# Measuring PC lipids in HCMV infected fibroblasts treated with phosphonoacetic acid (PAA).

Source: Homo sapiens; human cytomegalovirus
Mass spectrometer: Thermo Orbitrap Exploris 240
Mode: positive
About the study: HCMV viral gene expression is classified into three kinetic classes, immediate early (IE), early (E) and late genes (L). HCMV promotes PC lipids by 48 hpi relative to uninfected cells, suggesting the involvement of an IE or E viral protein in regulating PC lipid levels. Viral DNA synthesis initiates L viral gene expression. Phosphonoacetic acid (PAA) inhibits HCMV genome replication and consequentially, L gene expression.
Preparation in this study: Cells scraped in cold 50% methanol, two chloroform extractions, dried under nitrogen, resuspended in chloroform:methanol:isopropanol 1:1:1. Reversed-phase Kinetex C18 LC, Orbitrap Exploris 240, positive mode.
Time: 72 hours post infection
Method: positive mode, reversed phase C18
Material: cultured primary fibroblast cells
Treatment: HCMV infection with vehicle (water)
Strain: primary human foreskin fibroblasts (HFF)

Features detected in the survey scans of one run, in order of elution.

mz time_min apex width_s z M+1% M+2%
303.2253 6.24 1.6e5 28 - - -
1001.4713 6.24 1.3e5 7 - - -
306.2768 6.24 1.1e5 10 - - -
337.2738 6.24 9.2e4 11 - - -
826.5436 6.25 6.3e5 6 - - -
821.5314 6.25 4.5e5 6 1 64 -
816.5743 6.25 3.7e5 5 - - -
853.4809 6.25 2.5e5 6 1 63 -
1062.6550 6.25 2.4e5 4 - - -
441.2979 6.25 1.8e5 13 - - -
520.3995 6.25 1.7e5 19 - - -
762.5640 6.25 1.3e5 7 - - -
676.4911 6.27 8.2e5 13 1 42 13
790.5593 6.27 6.2e5 10 1 54 -
795.5147 6.27 5.2e5 7 1 48 -
625.3813 6.27 4.4e5 13 1 44 -
1040.6726 6.27 2.9e5 5 - - -
817.4972 6.27 2.5e5 8 - - -
684.4551 6.27 2.5e5 12 - - -
368.3798 6.27 1.6e5 10 - - -
409.3102 6.27 1.6e5 8 - - -
800.5796 6.27 1.6e5 13 - - -
736.5471 6.27 1.4e5 10 - - -
251.1643 6.27 7.6e4 6 - - -
473.4396 6.27 6.9e4 7 - - -
453.4778 6.28 3.7e5 16 - - -
773.5313 6.28 2.3e5 9 - - -
664.4911 6.28 2.0e5 13 - - -
698.4716 6.28 2.0e5 13 1 41 -
717.5538 6.28 1.7e5 9 - - -
468.4970 6.28 1.6e5 3 - - -
566.4178 6.28 1.2e5 5 - - -
1182.7559 6.28 1.2e5 4 - - -
841.4959 6.28 1.2e5 7 - - -
482.4042 6.28 7.9e4 10 - - -
338.2842 6.30 6.5e5 8 - - -
814.5588 6.30 4.6e5 9 1 36 -
783.5141 6.30 1.4e5 6 - - -
716.2292 6.30 1.4e5 4 - - -
778.5589 6.30 1.4e5 7 - - -
